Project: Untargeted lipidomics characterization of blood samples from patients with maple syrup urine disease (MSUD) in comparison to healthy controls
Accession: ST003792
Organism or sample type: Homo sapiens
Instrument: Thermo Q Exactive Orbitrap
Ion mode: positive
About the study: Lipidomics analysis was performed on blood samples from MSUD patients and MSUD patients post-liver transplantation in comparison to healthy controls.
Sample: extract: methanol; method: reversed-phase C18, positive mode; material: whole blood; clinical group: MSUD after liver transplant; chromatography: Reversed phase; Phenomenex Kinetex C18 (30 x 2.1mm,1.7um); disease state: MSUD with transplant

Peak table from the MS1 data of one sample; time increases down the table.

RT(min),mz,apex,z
1.95,812.5055,7.0e4,-
1.95,744.5823,4.2e4,-
1.95,228.1594,1.8e4,-
1.97,369.3839,1.9e5,1
1.97,466.4101,4.7e4,-
1.97,700.5564,4.4e4,-
1.97,804.5371,2.7e4,-
1.97,139.0753,2.0e4,-
1.99,814.6239,2.0e5,1
1.99,788.5058,1.8e5,1
1.99,832.5682,1.6e5,1
1.99,592.3970,1.6e5,1
1.99,842.5161,7.9e4,1
1.99,790.5202,7.7e4,1
1.99,656.5300,6.6e4,-
1.99,888.5583,5.3e4,1
1.99,828.5380,4.6e4,1
1.99,422.3837,4.2e4,-
1.99,882.5104,4.0e4,-
1.99,838.5206,3.6e4,-
1.99,281.2474,2.2e4,-
1.99,198.1488,2.2e4,-
1.99,1130.3144,1.9e4,-
1.99,433.0046,1.8e4,-
2.01,820.5350,9.5e4,-
2.01,612.5035,6.5e4,-
2.01,417.3360,3.9e4,-
2.01,786.5273,3.7e4,-
2.01,614.5352,3.4e4,-
2.01,813.5091,3.3e4,-
2.01,219.0904,2.1e4,-
2.01,378.3576,2.1e4,-
2.01,223.1692,1.9e4,-
2.01,179.1066,1.7e4,-
2.03,814.5211,1.6e5,1
2.03,830.5531,1.4e5,1
2.03,568.4777,6.8e4,-
2.03,399.3256,4.6e4,-
2.03,385.3312,3.0e4,-
2.03,659.4496,2.8e4,-
2.03,227.1277,2.6e4,-
2.03,265.1430,2.0e4,-
2.03,772.2727,1.8e4,3
2.06,868.5326,1.2e5,1
2.06,654.3315,1.0e5,-
2.06,328.3208,6.7e4,-
2.06,524.4518,6.4e4,-
2.06,786.4907,5.8e4,-
2.06,874.5798,4.8e4,1
2.06,422.3260,2.7e4,-
2.06,244.1907,1.9e4,-
2.08,385.2346,1.4e5,1
2.08,444.3798,7.0e4,-
2.08,421.3058,6.5e4,-
2.08,480.4256,5.8e4,-
2.08,401.2081,5.8e4,-
2.08,245.1858,5.3e4,-
2.08,834.5802,4.7e4,-
2.08,840.5364,4.6e4,1
2.08,866.5158,3.6e4,-
2.08,408.3091,3.3e4,-
2.08,794.4965,2.9e4,-
2.08,335.1251,2.7e4,-
2.08,365.1358,2.7e4,-
2.08,810.4904,2.6e4,-
2.08,784.5111,2.0e4,-
2.08,488.3948,1.9e4,-
2.10,870.5477,1.1e5,1
2.10,828.5096,8.1e4,-
2.10,832.5306,7.5e4,1
2.10,306.2766,6.7e4,-
2.10,842.5521,4.9e4,1
2.10,341.2683,3.9e4,-
2.10,229.1435,3.4e4,-
2.12,409.1831,1.8e5,-
2.12,340.3936,1.0e5,-
2.12,838.5573,9.9e4,1
2.12,770.4961,9.4e4,1
2.12,496.2881,6.3e4,-
2.12,467.2367,5.5e4,-
2.12,377.2684,5.4e4,-
2.12,436.3995,4.0e4,-
2.12,571.3968,2.7e4,-
2.12,809.5140,2.6e4,-
2.14,748.5115,1.9e5,1
2.14,628.1942,1.7e5,-
2.14,385.3463,9.2e4,-
2.14,310.3102,7.7e4,-
2.14,1051.7750,5.5e4,-
2.14,527.3708,3.1e4,-
2.14,218.1074,2.6e4,-
2.14,290.2688,1.8e4,-
2.16,462.4151,2.0e5,1
2.16,473.2645,6.3e4,-
2.16,467.3704,5.4e4,-
2.16,872.5633,5.1e4,1
2.16,532.4937,4.9e4,-
2.16,856.5679,3.9e4,-
2.16,445.3887,3.8e4,-
2.16,483.3446,3.7e4,-
